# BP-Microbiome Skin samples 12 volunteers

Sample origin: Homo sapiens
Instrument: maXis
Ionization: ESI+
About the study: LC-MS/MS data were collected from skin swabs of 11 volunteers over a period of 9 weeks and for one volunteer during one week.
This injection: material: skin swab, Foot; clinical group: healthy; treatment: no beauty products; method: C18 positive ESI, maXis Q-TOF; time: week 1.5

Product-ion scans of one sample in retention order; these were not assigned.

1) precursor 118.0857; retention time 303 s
{117.050, 22} | {117.760, 16} | {118.085, 100}

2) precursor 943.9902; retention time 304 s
{138.907, 28} | {140.063, 28} | {142.093, 27} | {207.071, 25} | {398.079, 20} | {440.235, 28} | {453.197, 28} | {513.121, 30} | {577.266, 24} | {586.097, 28} | {595.025, 25} | {686.815, 20} | {741.260, 21} | {756.126, 26} | {821.277, 25} | {830.532, 25} | {851.273, 23} | {943.992, 100}

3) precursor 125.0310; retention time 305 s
{89.939, 100} | {92.881, 57} | {93.120, 91}

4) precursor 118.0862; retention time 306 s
{102.052, 11} | {118.085, 100}

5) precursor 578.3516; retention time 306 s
{130.097, 40} | {168.981, 36} | {169.087, 48} | {171.101, 38} | {189.117, 39} | {199.130, 39} | {213.116, 69} | {231.120, 36} | {245.136, 42} | {291.188, 43} | {330.893, 38} | {369.224, 67} | {373.217, 100} | {383.246, 37} | {401.216, 57} | {543.318, 80} | {544.320, 48} | {561.319, 91}

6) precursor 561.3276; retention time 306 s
{91.053, 55} | {125.094, 54} | {171.101, 46} | {176.067, 45} | {189.110, 96} | {227.129, 92} | {245.136, 45} | {337.106, 72} | {356.214, 77} | {370.233, 50} | {373.220, 62} | {387.243, 56} | {397.218, 45} | {401.217, 76} | {406.949, 44} | {415.234, 53} | {506.813, 47} | {543.311, 100}

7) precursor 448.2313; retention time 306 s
{118.082, 58} | {125.094, 54} | {129.053, 57} | {133.063, 100} | {168.006, 44} | {173.120, 45} | {186.133, 43} | {213.113, 46} | {215.126, 46} | {279.130, 67} | {297.134, 100} | {298.132, 38} | {337.106, 40} | {350.232, 37} | {385.226, 38} | {393.231, 44} | {413.221, 40} | {415.244, 47}

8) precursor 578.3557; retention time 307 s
{189.113, 51} | {195.083, 52} | {227.128, 100} | {243.104, 51} | {245.151, 55} | {255.197, 51} | {265.201, 52} | {280.249, 54} | {293.076, 53} | {337.110, 51} | {365.189, 50} | {369.234, 57} | {373.220, 85} | {376.883, 56} | {383.197, 55} | {489.523, 81} | {514.834, 57} | {578.353, 61}

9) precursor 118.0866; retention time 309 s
{116.964, 18} | {117.056, 24} | {118.032, 22} | {118.086, 100}

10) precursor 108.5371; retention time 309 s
{89.509, 34} | {97.515, 42} | {98.512, 100} | {106.524, 44}

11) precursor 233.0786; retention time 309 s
{151.068, 33} | {155.069, 30} | {170.995, 43} | {179.101, 37} | {188.059, 35} | {188.935, 35} | {233.080, 100}

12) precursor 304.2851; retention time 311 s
{96.089, 23} | {107.075, 28} | {137.156, 22} | {158.963, 26} | {199.172, 28} | {231.202, 22} | {245.182, 20} | {251.246, 32} | {267.235, 14} | {268.260, 22} | {269.179, 18} | {269.262, 27} | {274.874, 11} | {286.282, 21} | {287.282, 29} | {304.288, 100}

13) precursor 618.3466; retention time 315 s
{142.100, 70} | {155.109, 62} | {163.110, 54} | {171.104, 62} | {189.121, 57} | {208.961, 59} | {227.127, 93} | {235.017, 59} | {246.145, 74} | {253.200, 61} | {261.106, 71} | {277.113, 59} | {335.178, 100} | {379.222, 73} | {413.218, 81} | {414.216, 65} | {583.308, 71} | {584.312, 79}

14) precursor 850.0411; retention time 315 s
{227.934, 51} | {245.933, 37} | {285.052, 49} | {359.143, 34} | {375.900, 40} | {409.950, 44} | {418.288, 46} | {431.197, 41} | {446.304, 41} | {495.129, 39} | {543.138, 42} | {573.594, 50} | {600.596, 73} | {650.399, 39} | {716.030, 36} | {786.940, 47} | {808.001, 100} | {808.995, 38}

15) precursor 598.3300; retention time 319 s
{107.097, 52} | {151.109, 47} | {158.960, 44} | {227.127, 100} | {239.128, 61} | {268.006, 53} | {297.805, 53} | {377.254, 56} | {381.260, 49} | {401.246, 49} | {404.822, 49} | {409.218, 56} | {410.176, 46} | {567.336, 55} | {578.308, 45} | {579.355, 49} | {596.347, 76} | {598.327, 63}

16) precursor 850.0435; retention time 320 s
{126.050, 41} | {159.100, 48} | {186.033, 37} | {191.108, 45} | {257.131, 49} | {290.241, 42} | {334.959, 43} | {393.357, 39} | {394.310, 71} | {449.320, 43} | {451.962, 40} | {509.314, 40} | {513.288, 46} | {543.258, 44} | {790.339, 38} | {807.993, 100} | {810.318, 53} | {850.043, 72}

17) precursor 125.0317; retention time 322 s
{97.990, 100}

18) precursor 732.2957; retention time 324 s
{103.052, 36} | {111.082, 35} | {140.075, 38} | {141.095, 35} | {177.056, 100} | {189.135, 31} | {231.121, 38} | {268.270, 29} | {275.181, 28} | {335.302, 33} | {341.233, 35} | {398.190, 28} | {436.884, 37} | {452.216, 29} | {582.158, 28} | {602.356, 30} | {678.422, 49} | {693.417, 28}

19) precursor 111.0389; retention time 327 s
{87.003, 53} | {88.032, 19} | {96.008, 53} | {97.030, 100} | {99.010, 52} | {111.039, 50}

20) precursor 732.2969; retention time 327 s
{145.035, 28} | {149.058, 28} | {176.118, 24} | {177.054, 100} | {189.113, 22} | {211.101, 30} | {255.152, 30} | {270.103, 25} | {281.205, 27} | {311.170, 24} | {327.154, 42} | {376.864, 31} | {479.337, 38} | {498.959, 33} | {585.059, 29} | {673.398, 22} | {725.401, 25} | {729.420, 24}

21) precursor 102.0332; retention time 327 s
{88.022, 100} | {89.027, 61} | {97.028, 57}

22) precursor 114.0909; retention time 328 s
{113.068, 18} | {114.091, 100}

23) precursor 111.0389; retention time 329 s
{87.007, 78} | {88.022, 90} | {100.032, 100} | {105.034, 33}

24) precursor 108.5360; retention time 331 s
{87.005, 83} | {90.946, 100} | {96.009, 97} | {98.013, 88}

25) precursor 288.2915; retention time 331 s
{125.096, 46} | {218.919, 57} | {221.074, 38} | {235.206, 67} | {240.264, 65} | {246.095, 65} | {252.268, 32} | {270.283, 100} | {271.296, 39}

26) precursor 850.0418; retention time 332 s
{153.132, 39} | {248.922, 34} | {266.920, 34} | {292.195, 49} | {381.226, 34} | {400.964, 31} | {479.215, 39} | {518.195, 49} | {532.745, 38} | {546.929, 31} | {658.863, 51} | {678.966, 41} | {716.349, 36} | {808.006, 100} | {808.967, 33} | {809.012, 70} | {814.864, 39} | {850.053, 43}

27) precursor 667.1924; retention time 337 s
{125.096, 56} | {140.072, 54} | {171.099, 44} | {215.115, 47} | {233.108, 55} | {252.925, 51} | {317.192, 63} | {337.105, 97} | {338.123, 67} | {353.074, 100} | {353.106, 55} | {399.147, 42} | {409.222, 59} | {425.245, 53} | {549.420, 43} | {577.400, 42} | {647.397, 43} | {653.257, 78}

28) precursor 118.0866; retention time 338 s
{111.936, 15} | {118.086, 100}

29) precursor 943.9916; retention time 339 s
{129.058, 20} | {205.125, 21} | {223.148, 21} | {254.033, 19} | {333.205, 23} | {405.163, 27} | {433.227, 23} | {524.200, 20} | {603.073, 22} | {627.382, 29} | {771.925, 23} | {779.555, 23} | {814.614, 23} | {893.370, 20} | {908.268, 23} | {921.479, 23} | {941.910, 27} | {943.990, 100}

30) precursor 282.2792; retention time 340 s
{91.055, 19} | {94.084, 15} | {95.084, 13} | {101.062, 21} | {135.118, 18} | {168.042, 12} | {171.112, 12} | {173.094, 13} | {220.933, 13} | {249.186, 18} | {252.264, 13} | {263.250, 11} | {264.263, 13} | {266.271, 10} | {267.138, 11} | {267.199, 18} | {280.189, 20} | {282.282, 100}

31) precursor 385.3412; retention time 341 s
{109.063, 28} | {163.003, 21} | {195.103, 27} | {220.909, 28} | {245.220, 18} | {254.182, 39} | {282.278, 100} | {283.882, 9} | {295.244, 32} | {320.877, 18} | {352.704, 22} | {362.254, 20} | {383.279, 35} | {385.343, 20}

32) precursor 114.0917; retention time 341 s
{97.065, 29} | {114.092, 100}

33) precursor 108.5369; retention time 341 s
{87.005, 31} | {96.013, 13} | {97.513, 35} | {98.512, 100}

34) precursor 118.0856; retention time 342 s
{99.948, 19} | {118.086, 100}

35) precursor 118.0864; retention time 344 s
{117.970, 16} | {118.086, 100} | {118.177, 13}

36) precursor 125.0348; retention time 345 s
{83.024, 100} | {99.906, 10}

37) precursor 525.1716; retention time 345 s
{145.107, 29} | {169.087, 36} | {174.940, 26} | {221.113, 21} | {259.175, 26} | {260.278, 22} | {297.184, 29} | {407.134, 33} | {410.204, 22} | {414.855, 22} | {429.276, 24} | {477.758, 22} | {479.293, 25} | {493.229, 33} | {499.492, 24} | {509.323, 21} | {522.753, 28} | {525.167, 100}

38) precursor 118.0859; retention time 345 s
{117.149, 13} | {118.087, 100} | {118.108, 22}

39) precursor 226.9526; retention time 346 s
{81.031, 43} | {90.979, 61} | {109.108, 49} | {127.116, 22} | {158.969, 100} | {209.081, 42}

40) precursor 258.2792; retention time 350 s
{86.069, 10} | {120.984, 7} | {121.100, 9} | {136.884, 7} | {137.095, 8} | {137.130, 7} | {143.138, 3} | {153.149, 7} | {173.149, 9} | {187.022, 7} | {212.212, 9} | {221.196, 7} | {222.190, 5} | {223.062, 8} | {225.044, 10} | {231.057, 8} | {240.904, 9} | {258.282, 100}

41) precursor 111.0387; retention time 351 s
{88.020, 26} | {96.013, 94} | {96.032, 85} | {99.012, 74} | {109.003, 35} | {109.046, 100}

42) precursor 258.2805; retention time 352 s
{97.099, 10} | {103.073, 8} | {151.158, 7} | {167.077, 10} | {223.062, 7} | {239.202, 9} | {241.276, 5} | {258.282, 100}

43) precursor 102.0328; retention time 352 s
{79.018, 100} | {88.022, 49} | {97.029, 50}

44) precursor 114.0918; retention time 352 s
{114.091, 100} | {114.113, 32}

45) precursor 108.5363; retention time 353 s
{87.001, 100} | {96.122, 37} | {98.012, 14}

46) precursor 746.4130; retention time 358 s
{107.087, 21} | {168.109, 17} | {171.070, 21} | {195.136, 19} | {199.094, 21} | {344.084, 17} | {356.162, 17} | {364.350, 21} | {365.337, 24} | {395.331, 17} | {421.335, 100} | {422.340, 23} | {422.417, 24} | {435.240, 18} | {439.360, 27} | {581.300, 22} | {677.351, 18} | {715.439, 20}

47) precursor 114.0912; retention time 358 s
{114.094, 100}

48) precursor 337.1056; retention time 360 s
{111.115, 36} | {201.008, 31} | {211.092, 30} | {216.950, 44} | {226.131, 35} | {272.047, 39} | {297.212, 22} | {335.167, 37} | {337.108, 100}

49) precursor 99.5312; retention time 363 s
{81.518, 64} | {86.226, 65} | {87.005, 52} | {88.035, 36} | {88.185, 20} | {88.575, 19} | {90.524, 100} | {90.634, 25} | {99.533, 48}

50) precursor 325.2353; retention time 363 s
{97.063, 12} | {148.956, 12} | {155.067, 16} | {167.154, 4} | {173.112, 17} | {191.141, 13} | {234.113, 2} | {303.271, 10} | {308.217, 5} | {323.218, 13} | {323.404, 9} | {325.234, 100}

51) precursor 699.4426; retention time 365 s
{158.965, 20} | {164.923, 19} | {184.078, 26} | {211.150, 22} | {224.150, 19} | {292.049, 22} | {369.177, 19} | {369.230, 18} | {372.174, 20} | {430.252, 26} | {431.222, 20} | {515.343, 19} | {543.430, 20} | {549.150, 26} | {610.364, 19} | {661.304, 22} | {680.458, 26} | {699.445, 100}

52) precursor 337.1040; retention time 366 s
{117.093, 39} | {265.713, 30} | {269.205, 49} | {278.900, 54} | {301.035, 29} | {301.128, 40} | {316.891, 14} | {319.025, 40} | {321.166, 38} | {337.108, 100}

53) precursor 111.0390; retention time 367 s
{78.075, 10} | {78.622, 11} | {90.528, 41} | {97.034, 55} | {98.511, 100} | {99.529, 35} | {99.593, 24} | {100.507, 45} | {108.520, 31}

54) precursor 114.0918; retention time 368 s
{86.226, 19} | {114.091, 100}

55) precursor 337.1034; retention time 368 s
{97.101, 47} | {115.150, 9} | {123.081, 57} | {176.070, 42} | {189.906, 57} | {205.045, 37} | {208.926, 23} | {220.941, 32} | {223.086, 37} | {269.169, 36} | {294.330, 35} | {319.188, 32} | {319.284, 25} | {335.225, 28} | {337.107, 100}

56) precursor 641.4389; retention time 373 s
{131.069, 53} | {137.131, 100} | {161.130, 57} | {248.017, 47} | {293.195, 48} | {337.098, 49} | {390.134, 51} | {401.322, 50} | {519.367, 56} | {551.336, 61} | {568.861, 50} | {587.431, 51} | {591.355, 48} | {605.422, 88} | {606.433, 82} | {623.424, 77} | {625.421, 73} | {639.489, 46}

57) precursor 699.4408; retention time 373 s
{133.083, 66} | {171.107, 38} | {211.202, 34} | {226.944, 35} | {228.144, 31} | {228.198, 47} | {241.133, 40} | {253.124, 45} | {279.175, 38} | {399.202, 31} | {408.964, 32} | {619.830, 36} | {633.145, 32} | {652.413, 32} | {657.470, 35} | {664.457, 36} | {697.432, 36} | {699.441, 100}

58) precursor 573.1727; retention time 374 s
{200.136, 6} | {203.182, 6} | {205.156, 7} | {226.953, 7} | {245.020, 6} | {246.160, 6} | {347.978, 7} | {351.249, 6} | {351.756, 6} | {365.135, 7} | {381.091, 7} | {401.262, 6} | {437.187, 7} | {456.049, 6} | {537.350, 6} | {539.507, 12} | {558.360, 9} | {573.174, 100}

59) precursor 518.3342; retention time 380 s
{127.150, 41} | {133.084, 34} | {173.076, 40} | {189.110, 35} | {197.121, 50} | {214.011, 33} | {227.130, 52} | {233.074, 34} | {239.149, 63} | {245.137, 43} | {284.180, 36} | {421.356, 100} | {422.358, 44} | {438.386, 75} | {439.378, 35} | {465.317, 35} | {499.291, 36} | {503.212, 34}

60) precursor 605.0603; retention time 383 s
{93.069, 33} | {125.060, 33} | {133.086, 40} | {166.091, 41} | {173.117, 42} | {177.112, 41} | {290.840, 34} | {290.983, 35} | {296.068, 33} | {302.257, 38} | {313.168, 36} | {421.914, 42} | {509.395, 36} | {510.436, 37} | {526.432, 100} | {539.262, 33} | {596.874, 33} | {600.069, 35}
